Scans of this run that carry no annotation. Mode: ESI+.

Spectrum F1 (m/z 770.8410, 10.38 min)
226.950 = 100, 362.926 = 83, 430.912 = 40, 294.938 = 19, 498.915 = 12, 566.889 = 11, 266.010 = 10, 494.554 = 9, 158.966 = 8, 296.998 = 8, 90.975 = 8, 227.953 = 8, 275.077 = 8, 395.911 = 8, 594.328 = 8, 471.160 = 8, 598.849 = 7, 640.809 = 7

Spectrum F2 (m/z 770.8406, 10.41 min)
226.951 = 100, 362.926 = 60, 430.913 = 44, 294.936 = 24, 158.966 = 13, 498.892 = 11, 227.956 = 10, 363.938 = 8, 159.967 = 7, 145.956 = 7, 431.915 = 7, 752.874 = 6, 232.902 = 6, 331.191 = 6, 567.915 = 6, 365.950 = 6, 639.847 = 6, 431.962 = 6

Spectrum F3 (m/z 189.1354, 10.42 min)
134.096 = 100, 149.118 = 45, 150.120 = 40, 134.129 = 25, 189.134 = 23, 120.963 = 19, 175.142 = 19, 135.098 = 19, 159.088 = 19, 174.121 = 17, 146.096 = 16, 160.112 = 16, 120.080 = 16, 148.117 = 15, 175.113 = 14, 161.107 = 13, 132.077 = 13

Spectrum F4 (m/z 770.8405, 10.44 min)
226.951 = 100, 430.911 = 73, 362.925 = 68, 294.940 = 27, 566.898 = 12, 498.904 = 12, 158.965 = 11, 363.930 = 10, 650.874 = 7, 129.992 = 7, 295.950 = 7, 556.839 = 7, 175.956 = 7, 514.883 = 7, 137.059 = 6, 135.007 = 6, 432.919 = 6, 437.184 = 6

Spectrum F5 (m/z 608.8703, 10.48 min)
336.929 = 100, 200.953 = 50, 270.980 = 39, 404.916 = 37, 226.950 = 28, 472.898 = 22, 107.966 = 20, 294.931 = 17, 158.960 = 15, 150.129 = 15, 540.886 = 15, 605.551 = 14, 250.187 = 14, 401.928 = 14, 568.880 = 14, 406.961 = 14, 582.892 = 14, 265.961 = 13

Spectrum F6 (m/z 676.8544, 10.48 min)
404.913 = 100, 336.927 = 77, 362.926 = 50, 226.948 = 48, 469.924 = 29, 200.951 = 28, 472.906 = 21, 243.957 = 21, 265.966 = 20, 405.942 = 20, 409.015 = 19, 272.020 = 18, 306.889 = 17, 337.926 = 17, 477.350 = 17, 158.963 = 16, 642.959 = 16, 309.131 = 16

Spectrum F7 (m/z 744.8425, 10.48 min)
472.899 = 100, 226.953 = 77, 404.916 = 59, 540.893 = 50, 336.929 = 49, 469.923 = 44, 158.961 = 41, 605.895 = 29, 294.940 = 26, 430.913 = 24, 362.928 = 23, 242.926 = 20, 676.870 = 19, 542.887 = 17, 332.932 = 16, 405.934 = 16, 474.939 = 15, 541.906 = 15

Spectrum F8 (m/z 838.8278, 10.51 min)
430.913 = 100, 226.952 = 45, 362.927 = 42, 498.896 = 26, 294.937 = 13, 158.966 = 12, 228.958 = 10, 431.921 = 10, 363.929 = 8, 566.894 = 7, 500.819 = 6, 702.868 = 6, 636.549 = 6, 499.895 = 6, 227.996 = 6, 431.985 = 6, 353.102 = 6, 498.812 = 6

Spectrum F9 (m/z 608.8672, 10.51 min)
200.952 = 100, 336.925 = 27, 265.958 = 24, 226.949 = 18, 129.987 = 17, 158.962 = 17, 135.004 = 12, 270.983 = 12, 294.947 = 11, 552.854 = 10, 255.229 = 10, 363.188 = 10, 469.369 = 10, 243.941 = 10, 606.394 = 9, 354.880 = 9, 271.983 = 9, 283.227 = 9

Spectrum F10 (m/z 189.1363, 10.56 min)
134.097 = 100, 149.120 = 63, 189.134 = 36, 173.108 = 25, 148.106 = 23, 150.147 = 15, 146.093 = 14, 120.078 = 14, 135.104 = 14, 160.110 = 13, 174.127 = 12, 143.073 = 11, 159.090 = 11, 176.093 = 10, 119.971 = 9, 131.081 = 9, 161.084 = 5, 163.040 = 4

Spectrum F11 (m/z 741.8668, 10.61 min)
336.930 = 100, 226.951 = 74, 200.951 = 65, 265.963 = 50, 158.962 = 41, 404.910 = 31, 430.921 = 20, 472.903 = 20, 443.923 = 18, 397.028 = 18, 402.939 = 16, 242.927 = 16, 268.796 = 16, 429.377 = 16, 562.200 = 15, 660.955 = 15, 484.252 = 14, 232.092 = 14

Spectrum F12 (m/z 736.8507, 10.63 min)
226.951 = 100, 362.925 = 47, 430.911 = 45, 566.891 = 31, 158.968 = 30, 294.939 = 30, 336.925 = 27, 495.566 = 20, 536.755 = 19, 568.916 = 18, 379.919 = 18, 542.927 = 17, 666.836 = 17, 381.289 = 17, 734.471 = 17, 394.874 = 16, 463.888 = 15, 465.900 = 15

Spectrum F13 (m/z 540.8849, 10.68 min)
200.953 = 100, 158.966 = 24, 226.952 = 23, 255.131 = 14, 313.179 = 13, 198.987 = 12, 129.988 = 12, 132.971 = 12, 135.007 = 12, 265.959 = 11, 404.119 = 11, 198.951 = 11, 197.975 = 10, 336.920 = 10, 242.937 = 10, 130.993 = 9, 151.071 = 9, 443.229 = 9

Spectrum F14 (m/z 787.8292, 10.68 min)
226.949 = 100, 310.932 = 46, 200.950 = 33, 446.897 = 32, 294.941 = 30, 242.922 = 29, 158.964 = 25, 582.863 = 25, 379.918 = 24, 265.963 = 20, 311.929 = 20, 648.582 = 20, 469.916 = 20, 447.903 = 20, 283.047 = 18, 336.924 = 18, 393.295 = 18, 749.434 = 18

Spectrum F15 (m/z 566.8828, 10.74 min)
226.951 = 100, 158.964 = 46, 294.938 = 12, 227.955 = 8, 265.957 = 7, 284.290 = 5, 362.922 = 4, 228.958 = 4, 565.335 = 4, 224.939 = 4, 309.341 = 4, 364.183 = 4, 336.928 = 4, 188.012 = 3, 521.376 = 3, 338.907 = 3, 189.048 = 3, 449.211 = 3

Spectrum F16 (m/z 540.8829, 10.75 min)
200.952 = 100, 226.952 = 74, 130.988 = 33, 129.985 = 25, 166.063 = 18, 307.098 = 17, 140.958 = 16, 101.062 = 16, 197.978 = 15, 341.149 = 15, 369.179 = 15, 291.890 = 15, 161.024 = 14, 228.965 = 13, 135.007 = 12, 336.935 = 12, 158.963 = 12, 223.982 = 12

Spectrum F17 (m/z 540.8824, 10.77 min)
200.951 = 100, 135.003 = 29, 226.949 = 29, 158.963 = 27, 201.951 = 26, 129.982 = 18, 202.962 = 18, 223.166 = 17, 162.949 = 17, 300.321 = 17, 266.985 = 16, 320.956 = 16, 270.976 = 15, 184.892 = 15, 203.073 = 14, 241.134 = 14, 173.078 = 13, 265.958 = 13

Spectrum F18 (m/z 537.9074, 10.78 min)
200.952 = 100, 158.963 = 54, 129.987 = 35, 226.947 = 32, 243.941 = 21, 327.979 = 17, 230.920 = 17, 265.962 = 17, 135.002 = 16, 326.967 = 16, 149.040 = 14, 346.969 = 14, 401.255 = 14, 470.323 = 14, 264.921 = 14, 197.974 = 14, 536.326 = 13, 329.238 = 13

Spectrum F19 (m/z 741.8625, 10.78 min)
265.962 = 100, 336.926 = 94, 226.949 = 76, 430.913 = 44, 200.951 = 42, 404.913 = 40, 400.908 = 19, 232.905 = 19, 129.992 = 18, 498.909 = 17, 608.904 = 17, 135.000 = 17, 401.941 = 17, 448.847 = 17, 337.939 = 16, 366.144 = 16, 446.939 = 16, 268.956 = 16

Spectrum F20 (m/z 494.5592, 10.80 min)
494.563 = 100, 218.922 = 11, 158.964 = 11, 162.943 = 10, 492.277 = 9, 492.537 = 9, 492.771 = 9, 492.378 = 9, 216.925 = 8, 303.075 = 8, 492.673 = 8, 90.975 = 7, 166.062 = 7, 226.948 = 7, 147.033 = 7, 189.123 = 7, 226.115 = 6, 490.830 = 6

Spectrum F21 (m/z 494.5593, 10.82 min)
494.563 = 100, 226.953 = 21, 158.967 = 12, 492.322 = 4, 127.118 = 3, 243.281 = 3, 195.101 = 3, 288.121 = 3, 218.921 = 3, 189.014 = 3, 91.980 = 3, 227.956 = 3, 435.311 = 3, 183.997 = 3, 418.262 = 3, 491.796 = 3, 142.087 = 2, 382.315 = 2

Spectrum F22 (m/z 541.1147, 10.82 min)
200.953 = 100, 541.114 = 59, 135.006 = 33, 158.963 = 26, 510.844 = 25, 238.905 = 21, 129.990 = 21, 270.977 = 19, 539.450 = 18, 130.983 = 17, 295.142 = 17, 301.073 = 17, 315.051 = 16, 337.051 = 16, 297.087 = 15, 243.933 = 15, 290.962 = 15, 538.374 = 15

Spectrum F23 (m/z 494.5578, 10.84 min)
494.564 = 100, 158.962 = 17, 338.957 = 10, 226.954 = 9, 387.721 = 9, 270.325 = 9, 301.146 = 9, 90.983 = 8, 289.166 = 8, 218.908 = 8, 265.151 = 8, 393.294 = 8, 492.459 = 8, 289.911 = 7, 332.351 = 7, 358.153 = 7, 397.124 = 6, 384.960 = 6

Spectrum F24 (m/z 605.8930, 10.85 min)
200.952 = 100, 226.950 = 74, 158.962 = 29, 265.961 = 27, 427.297 = 19, 129.990 = 16, 310.970 = 15, 150.128 = 14, 333.949 = 14, 603.468 = 13, 134.852 = 13, 266.964 = 13, 67.982 = 13, 336.927 = 13, 420.879 = 12, 328.982 = 11, 603.395 = 11, 488.858 = 11

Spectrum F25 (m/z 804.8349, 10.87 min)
226.952 = 100, 430.913 = 47, 498.908 = 39, 362.924 = 35, 702.872 = 22, 158.963 = 21, 472.908 = 19, 294.938 = 18, 265.961 = 15, 447.895 = 15, 583.871 = 15, 734.833 = 14, 566.884 = 14, 634.864 = 14, 327.882 = 12, 499.898 = 12, 431.917 = 12, 515.909 = 12

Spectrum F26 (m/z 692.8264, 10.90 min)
226.953 = 100, 158.966 = 53, 216.926 = 47, 200.952 = 39, 265.965 = 32, 362.923 = 29, 553.047 = 25, 294.944 = 24, 502.902 = 23, 129.991 = 22, 411.009 = 22, 340.242 = 21, 472.893 = 20, 273.180 = 18, 387.319 = 18, 217.941 = 18, 352.889 = 18, 420.906 = 18

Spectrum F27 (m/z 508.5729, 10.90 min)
508.579 = 100, 158.964 = 24, 243.943 = 13, 193.086 = 11, 449.270 = 11, 107.964 = 10, 223.098 = 10, 255.042 = 10, 172.952 = 9, 505.324 = 9, 200.955 = 9, 226.958 = 9, 337.926 = 9, 372.187 = 9, 242.280 = 8, 366.899 = 8, 239.026 = 8, 472.398 = 8

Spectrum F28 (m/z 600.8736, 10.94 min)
226.951 = 100, 430.911 = 45, 362.928 = 33, 259.890 = 20, 515.893 = 17, 129.991 = 16, 498.907 = 16, 364.940 = 15, 465.211 = 14, 311.923 = 13, 436.909 = 13, 243.947 = 13, 294.950 = 13, 459.895 = 12, 566.878 = 12, 259.133 = 12, 326.896 = 11, 430.324 = 11

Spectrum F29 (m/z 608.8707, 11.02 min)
200.952 = 100, 226.952 = 54, 265.965 = 52, 158.967 = 33, 336.925 = 31, 385.265 = 28, 266.969 = 26, 201.949 = 20, 192.106 = 19, 244.989 = 17, 221.070 = 15, 213.124 = 15, 268.941 = 15, 203.110 = 15, 565.355 = 15, 395.070 = 14, 605.395 = 14, 199.949 = 14

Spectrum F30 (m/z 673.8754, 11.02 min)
226.950 = 100, 336.928 = 50, 362.925 = 48, 200.956 = 39, 265.960 = 35, 294.945 = 34, 404.909 = 30, 158.962 = 22, 515.906 = 21, 430.918 = 20, 270.975 = 19, 136.112 = 17, 393.299 = 17, 135.005 = 16, 597.839 = 16, 286.914 = 15, 197.974 = 15, 333.892 = 15

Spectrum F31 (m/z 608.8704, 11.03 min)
336.926 = 100, 200.951 = 64, 226.951 = 40, 362.917 = 35, 404.916 = 30, 265.960 = 23, 406.948 = 22, 607.345 = 20, 606.575 = 19, 430.919 = 19, 268.939 = 18, 472.943 = 18, 226.973 = 18, 270.977 = 17, 294.937 = 16, 227.945 = 14, 213.123 = 13, 410.271 = 13

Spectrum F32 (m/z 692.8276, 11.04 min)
226.951 = 100, 158.965 = 41, 200.951 = 32, 352.901 = 30, 216.923 = 29, 286.907 = 25, 691.305 = 19, 354.884 = 18, 282.100 = 18, 336.935 = 17, 147.957 = 17, 276.946 = 17, 363.283 = 17, 353.915 = 17, 422.887 = 17, 405.913 = 16, 479.108 = 16, 271.984 = 15

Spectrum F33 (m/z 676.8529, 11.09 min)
336.928 = 100, 226.952 = 63, 404.917 = 53, 200.951 = 51, 265.961 = 29, 401.935 = 25, 379.920 = 24, 362.932 = 23, 472.907 = 22, 540.895 = 20, 566.868 = 15, 579.909 = 15, 243.937 = 15, 364.927 = 15, 430.911 = 15, 337.937 = 14, 608.864 = 14, 476.194 = 14

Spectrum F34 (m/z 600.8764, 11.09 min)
226.951 = 100, 362.926 = 69, 158.965 = 60, 430.915 = 50, 294.937 = 29, 498.909 = 27, 465.214 = 21, 566.891 = 21, 366.892 = 20, 502.888 = 16, 598.227 = 16, 265.959 = 15, 400.216 = 14, 569.862 = 14, 268.963 = 14, 570.860 = 13, 326.895 = 12, 461.902 = 12

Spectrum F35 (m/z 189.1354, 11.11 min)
134.095 = 100, 149.117 = 40, 148.111 = 27, 174.118 = 24, 118.063 = 23, 115.051 = 14, 91.051 = 14, 150.124 = 13, 143.045 = 12, 121.090 = 12, 173.103 = 11, 147.103 = 10, 146.098 = 9, 175.117 = 8, 136.105 = 5

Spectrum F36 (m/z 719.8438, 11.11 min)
226.951 = 100, 379.922 = 30, 310.920 = 29, 311.927 = 28, 158.963 = 27, 243.938 = 27, 447.904 = 25, 430.923 = 24, 362.923 = 23, 446.900 = 20, 265.962 = 15, 200.948 = 14, 378.909 = 14, 379.186 = 14, 352.910 = 14, 228.952 = 13, 266.955 = 13, 494.558 = 13

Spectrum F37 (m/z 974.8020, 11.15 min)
430.911 = 100, 566.892 = 61, 226.952 = 54, 634.870 = 42, 498.902 = 41, 362.928 = 40, 567.891 = 21, 158.964 = 17, 431.922 = 16, 770.854 = 15, 702.866 = 15, 703.845 = 15, 363.946 = 14, 90.971 = 11, 432.922 = 10, 437.185 = 10, 227.957 = 9, 843.032 = 9

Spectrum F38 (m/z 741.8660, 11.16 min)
226.950 = 100, 265.960 = 76, 336.925 = 57, 200.953 = 41, 362.941 = 32, 404.921 = 32, 498.883 = 29, 472.904 = 28, 469.916 = 27, 401.940 = 23, 294.941 = 22, 333.954 = 21, 347.255 = 21, 437.876 = 19, 317.911 = 18, 298.918 = 17, 481.296 = 17, 310.931 = 17

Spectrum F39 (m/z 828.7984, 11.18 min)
226.949 = 100, 218.920 = 22, 310.101 = 22, 362.927 = 21, 490.882 = 21, 402.249 = 21, 418.955 = 21, 418.923 = 20, 581.240 = 20, 430.931 = 20, 352.904 = 19, 273.177 = 18, 336.930 = 18, 786.844 = 18, 266.960 = 17, 485.919 = 17, 417.933 = 17, 265.954 = 16

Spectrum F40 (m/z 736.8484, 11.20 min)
226.952 = 100, 430.913 = 74, 566.893 = 41, 498.898 = 37, 158.963 = 34, 362.929 = 30, 239.090 = 21, 423.890 = 20, 528.909 = 19, 294.944 = 19, 252.237 = 19, 265.966 = 17, 491.819 = 17, 200.950 = 17, 244.917 = 17, 634.873 = 17, 533.206 = 16, 702.877 = 16

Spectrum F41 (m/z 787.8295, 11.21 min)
226.952 = 100, 158.965 = 31, 294.936 = 28, 362.927 = 28, 379.918 = 27, 430.914 = 27, 226.997 = 25, 447.898 = 25, 311.922 = 21, 227.945 = 21, 624.854 = 20, 566.906 = 18, 328.239 = 17, 443.928 = 17, 106.953 = 17, 569.610 = 17, 331.898 = 16, 355.233 = 16

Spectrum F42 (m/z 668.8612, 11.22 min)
226.952 = 100, 362.921 = 41, 430.918 = 40, 566.880 = 31, 294.937 = 31, 634.859 = 25, 498.969 = 20, 499.895 = 20, 467.268 = 19, 601.043 = 18, 158.967 = 18, 326.893 = 18, 193.083 = 17, 641.823 = 17, 363.924 = 17, 283.267 = 16, 394.977 = 16, 447.925 = 16

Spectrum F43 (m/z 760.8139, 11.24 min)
226.951 = 100, 216.920 = 40, 362.927 = 32, 430.913 = 27, 336.926 = 24, 200.954 = 24, 352.897 = 22, 420.891 = 20, 158.963 = 17, 393.300 = 16, 354.891 = 14, 423.263 = 13, 281.953 = 12, 638.837 = 12, 283.978 = 12, 217.920 = 12, 336.792 = 12, 495.831 = 11

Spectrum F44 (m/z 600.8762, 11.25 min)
226.952 = 100, 158.962 = 63, 430.914 = 46, 362.929 = 44, 221.111 = 31, 498.893 = 24, 431.910 = 23, 159.968 = 22, 599.206 = 22, 395.061 = 19, 258.921 = 18, 244.934 = 18, 262.878 = 18, 227.954 = 17, 243.943 = 17, 270.979 = 17, 597.536 = 17, 294.945 = 17

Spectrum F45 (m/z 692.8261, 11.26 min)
226.950 = 100, 352.891 = 34, 158.962 = 28, 216.924 = 26, 502.877 = 25, 362.927 = 22, 200.949 = 22, 468.147 = 21, 201.963 = 20, 355.080 = 20, 410.868 = 20, 690.510 = 19, 673.892 = 19, 265.962 = 18, 638.867 = 18, 312.299 = 17, 107.962 = 17, 351.228 = 17

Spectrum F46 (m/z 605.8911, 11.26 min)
200.951 = 100, 226.953 = 98, 265.963 = 48, 158.961 = 38, 129.986 = 31, 404.920 = 23, 201.960 = 19, 315.122 = 19, 587.388 = 19, 159.968 = 17, 335.209 = 17, 266.972 = 16, 336.876 = 16, 362.920 = 16, 522.840 = 16, 162.939 = 15, 309.986 = 15, 336.940 = 15

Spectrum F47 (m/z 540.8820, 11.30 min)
200.953 = 100, 129.985 = 41, 226.953 = 26, 201.957 = 20, 538.315 = 19, 177.008 = 18, 202.996 = 18, 319.190 = 18, 243.933 = 18, 223.106 = 17, 229.154 = 17, 249.101 = 15, 135.003 = 15, 158.962 = 15, 198.973 = 14, 265.969 = 14, 150.126 = 14, 267.060 = 13

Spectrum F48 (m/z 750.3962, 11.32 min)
709.381 = 100, 710.382 = 45, 711.386 = 33, 712.385 = 33, 430.914 = 9, 226.950 = 8, 713.371 = 8, 336.934 = 8, 708.394 = 6, 669.199 = 6, 706.843 = 5, 724.818 = 5, 201.963 = 5, 395.136 = 5, 410.856 = 5, 216.920 = 5, 568.889 = 5, 711.008 = 5

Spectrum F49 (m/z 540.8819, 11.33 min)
336.926 = 100, 200.952 = 84, 226.951 = 66, 135.003 = 24, 129.988 = 23, 158.962 = 20, 362.924 = 20, 404.923 = 19, 510.343 = 16, 539.346 = 16, 270.981 = 14, 338.932 = 14, 265.961 = 14, 406.925 = 14, 436.160 = 13, 256.965 = 13, 269.140 = 13, 403.292 = 12

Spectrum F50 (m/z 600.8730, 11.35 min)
226.953 = 100, 362.923 = 72, 430.919 = 67, 158.966 = 42, 566.894 = 23, 294.941 = 21, 431.920 = 17, 598.272 = 17, 462.879 = 15, 243.943 = 14, 498.907 = 14, 123.040 = 14, 533.943 = 14, 200.952 = 13, 332.944 = 13, 422.867 = 13, 503.032 = 12, 242.931 = 12

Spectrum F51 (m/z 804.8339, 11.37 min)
226.952 = 100, 430.914 = 45, 362.928 = 41, 770.833 = 32, 158.964 = 28, 498.900 = 26, 530.908 = 21, 702.870 = 20, 420.881 = 19, 634.879 = 19, 668.870 = 18, 532.973 = 16, 566.875 = 16, 757.345 = 16, 513.951 = 16, 363.948 = 16, 531.885 = 16, 294.934 = 15

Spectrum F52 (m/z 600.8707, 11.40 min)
226.949 = 100, 362.930 = 26, 430.913 = 16, 498.900 = 15, 294.943 = 11, 431.931 = 11, 566.901 = 10, 597.649 = 9, 327.144 = 9, 565.161 = 9, 330.247 = 8, 426.883 = 8, 120.002 = 7, 417.267 = 7, 541.878 = 7, 243.931 = 7, 191.932 = 7, 158.963 = 7

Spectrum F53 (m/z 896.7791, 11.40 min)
226.951 = 100, 420.884 = 26, 265.966 = 22, 158.966 = 22, 422.891 = 22, 401.937 = 21, 829.719 = 20, 488.883 = 19, 490.870 = 16, 362.925 = 16, 676.862 = 15, 363.929 = 15, 302.976 = 14, 290.169 = 13, 430.917 = 13, 462.896 = 13, 218.909 = 12, 352.904 = 12

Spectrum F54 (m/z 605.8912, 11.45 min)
200.953 = 100, 226.951 = 49, 265.961 = 36, 197.976 = 19, 362.943 = 19, 129.991 = 16, 441.358 = 16, 446.913 = 15, 342.938 = 15, 185.071 = 13, 472.912 = 13, 266.966 = 13, 337.114 = 13, 370.193 = 13, 301.208 = 12, 237.143 = 11, 132.959 = 11, 228.953 = 11

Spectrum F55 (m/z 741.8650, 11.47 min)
226.950 = 100, 336.927 = 47, 362.928 = 33, 404.918 = 32, 265.962 = 29, 200.957 = 28, 401.940 = 22, 430.904 = 21, 402.948 = 20, 279.120 = 17, 294.939 = 16, 266.969 = 15, 378.893 = 14, 542.878 = 14, 268.940 = 13, 381.229 = 13, 445.116 = 13, 447.900 = 13

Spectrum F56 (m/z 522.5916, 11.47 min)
522.596 = 100, 270.310 = 17, 226.948 = 13, 160.976 = 12, 385.246 = 11, 304.158 = 11, 336.926 = 10, 251.148 = 9, 387.146 = 9, 265.966 = 9, 325.268 = 8, 366.907 = 8, 421.174 = 8, 236.133 = 8, 317.068 = 8, 464.288 = 7, 200.955 = 7, 520.572 = 7

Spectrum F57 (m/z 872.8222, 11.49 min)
226.950 = 100, 362.935 = 44, 430.912 = 37, 634.870 = 25, 158.960 = 21, 310.925 = 19, 530.856 = 19, 568.826 = 19, 294.939 = 18, 599.858 = 18, 770.875 = 17, 367.093 = 17, 838.855 = 17, 499.902 = 15, 498.896 = 15, 532.870 = 15, 741.884 = 15, 432.923 = 15

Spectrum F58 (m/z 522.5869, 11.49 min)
522.593 = 100, 270.330 = 18, 158.960 = 17, 228.965 = 17, 294.135 = 10, 301.063 = 9, 386.190 = 9, 333.233 = 9, 166.168 = 9, 249.104 = 9, 200.951 = 8, 366.899 = 7, 252.964 = 7, 301.132 = 7, 339.141 = 7, 223.184 = 7, 408.253 = 7, 195.101 = 7

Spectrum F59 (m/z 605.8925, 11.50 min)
200.950 = 100, 265.963 = 34, 226.949 = 31, 336.923 = 22, 603.443 = 21, 197.978 = 18, 232.893 = 17, 333.266 = 15, 174.939 = 14, 434.890 = 14, 368.142 = 13, 242.933 = 12, 129.988 = 12, 158.965 = 12, 340.351 = 11, 221.972 = 10, 266.985 = 10, 302.220 = 10

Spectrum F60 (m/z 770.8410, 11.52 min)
226.952 = 100, 362.925 = 53, 430.913 = 30, 294.937 = 25, 158.963 = 10, 566.885 = 8, 227.951 = 7, 431.902 = 7, 363.933 = 6, 498.886 = 5, 498.913 = 5, 354.892 = 4, 634.853 = 4, 430.971 = 4, 634.914 = 4, 413.280 = 4, 296.944 = 3, 413.251 = 3

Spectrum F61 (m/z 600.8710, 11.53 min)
226.951 = 100, 362.928 = 39, 430.917 = 30, 158.964 = 23, 431.922 = 20, 394.906 = 14, 498.902 = 13, 328.894 = 13, 295.944 = 12, 336.932 = 11, 420.876 = 11, 298.001 = 11, 565.888 = 10, 361.173 = 10, 150.126 = 10, 200.954 = 10, 430.975 = 10, 568.913 = 10

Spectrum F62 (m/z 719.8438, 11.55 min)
226.951 = 100, 404.930 = 35, 265.955 = 34, 158.963 = 33, 310.927 = 32, 336.924 = 26, 242.934 = 20, 380.908 = 18, 514.894 = 18, 686.447 = 18, 228.956 = 17, 267.972 = 16, 294.937 = 16, 430.910 = 16, 467.183 = 16, 261.960 = 15, 366.907 = 15, 447.902 = 15

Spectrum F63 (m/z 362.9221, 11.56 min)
158.965 = 100, 90.977 = 52, 230.059 = 49, 232.058 = 44, 241.061 = 25, 179.141 = 23, 223.104 = 23, 281.288 = 22, 242.054 = 21, 226.956 = 20, 231.072 = 20, 238.033 = 20, 212.049 = 18, 247.095 = 18, 361.359 = 18, 240.055 = 18, 341.020 = 18, 123.087 = 17

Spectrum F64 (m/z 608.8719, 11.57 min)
336.927 = 100, 404.913 = 69, 200.954 = 53, 226.948 = 38, 447.908 = 21, 265.965 = 20, 174.938 = 15, 577.125 = 14, 301.063 = 14, 149.038 = 13, 242.927 = 13, 474.957 = 13, 606.089 = 12, 338.972 = 12, 221.081 = 11, 461.898 = 11, 135.007 = 11, 158.968 = 11

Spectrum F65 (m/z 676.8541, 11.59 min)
404.914 = 100, 226.953 = 74, 336.925 = 64, 472.903 = 48, 200.951 = 35, 401.941 = 31, 542.894 = 22, 265.964 = 19, 362.931 = 18, 270.973 = 18, 515.894 = 17, 539.388 = 15, 498.914 = 14, 161.118 = 13, 425.142 = 13, 613.955 = 13, 136.963 = 13, 356.680 = 13

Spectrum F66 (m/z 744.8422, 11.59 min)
472.906 = 100, 226.952 = 43, 404.911 = 34, 336.929 = 28, 265.960 = 25, 401.939 = 24, 363.933 = 24, 583.871 = 21, 522.026 = 19, 271.001 = 18, 469.923 = 17, 540.895 = 17, 537.923 = 17, 542.874 = 17, 200.949 = 16, 645.884 = 16, 421.918 = 16, 158.963 = 16

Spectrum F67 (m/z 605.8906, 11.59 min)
200.952 = 100, 226.951 = 89, 265.963 = 45, 336.917 = 40, 129.986 = 35, 268.937 = 34, 158.964 = 21, 273.872 = 21, 263.085 = 21, 379.905 = 19, 239.962 = 19, 173.076 = 18, 323.150 = 16, 335.006 = 16, 582.902 = 16, 435.404 = 15, 490.308 = 15, 269.865 = 15

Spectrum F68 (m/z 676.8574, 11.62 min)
336.926 = 100, 404.918 = 77, 226.952 = 60, 472.902 = 37, 158.964 = 29, 200.953 = 29, 362.924 = 28, 294.945 = 23, 401.942 = 19, 265.962 = 17, 540.885 = 17, 498.901 = 16, 469.911 = 14, 227.951 = 13, 634.879 = 13, 514.922 = 12, 182.215 = 11, 242.924 = 11

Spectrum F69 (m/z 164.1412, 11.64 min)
135.104 = 100, 134.095 = 96, 120.078 = 43, 149.118 = 33, 164.141 = 21, 148.111 = 20, 121.086 = 17, 136.109 = 15, 93.060 = 9, 107.082 = 9, 138.083 = 8, 60.922 = 8, 150.956 = 8, 135.025 = 8, 94.070 = 8, 137.109 = 8, 119.071 = 7, 150.124 = 7

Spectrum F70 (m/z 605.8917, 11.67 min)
200.952 = 100, 265.959 = 64, 226.952 = 61, 158.963 = 33, 336.925 = 32, 236.993 = 26, 188.031 = 18, 270.980 = 18, 495.431 = 17, 197.978 = 16, 129.985 = 16, 430.912 = 16, 198.981 = 14, 242.927 = 14, 469.278 = 14, 132.988 = 13, 393.309 = 13, 529.407 = 13

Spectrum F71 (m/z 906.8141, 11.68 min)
430.912 = 100, 362.924 = 59, 226.951 = 59, 498.897 = 52, 566.888 = 40, 634.872 = 22, 158.960 = 14, 509.572 = 10, 363.934 = 9, 521.324 = 9, 499.896 = 8, 634.924 = 8, 838.844 = 8, 200.948 = 7, 499.905 = 7, 542.908 = 7, 702.866 = 7, 605.925 = 7

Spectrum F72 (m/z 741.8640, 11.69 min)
226.951 = 100, 336.927 = 68, 472.905 = 62, 200.952 = 56, 362.920 = 33, 265.964 = 32, 217.121 = 28, 343.073 = 26, 368.894 = 23, 401.936 = 22, 129.990 = 20, 186.084 = 20, 268.936 = 20, 382.079 = 20, 404.914 = 20, 474.942 = 20, 333.301 = 19, 337.939 = 19

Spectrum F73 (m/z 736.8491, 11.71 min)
226.949 = 100, 362.927 = 65, 430.914 = 56, 498.907 = 31, 294.937 = 27, 566.887 = 26, 432.920 = 22, 395.902 = 18, 90.975 = 18, 530.864 = 18, 447.911 = 17, 532.885 = 16, 91.980 = 15, 158.964 = 15, 265.961 = 15, 298.973 = 15, 702.858 = 15, 242.923 = 14

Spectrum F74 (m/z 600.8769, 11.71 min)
226.950 = 100, 430.914 = 27, 362.926 = 23, 158.963 = 18, 363.939 = 16, 336.926 = 12, 294.938 = 11, 498.905 = 11, 68.884 = 10, 258.908 = 10, 404.918 = 9, 531.341 = 8, 483.849 = 8, 200.950 = 8, 363.908 = 8, 402.858 = 8, 375.946 = 7, 265.965 = 7

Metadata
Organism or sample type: Acropora yongei
Instrument: maXis
Method: C18 UPLC, positive ESI, maXis Q-TOF
Material: coral tissue extract
Extract: 70% methanol
Project: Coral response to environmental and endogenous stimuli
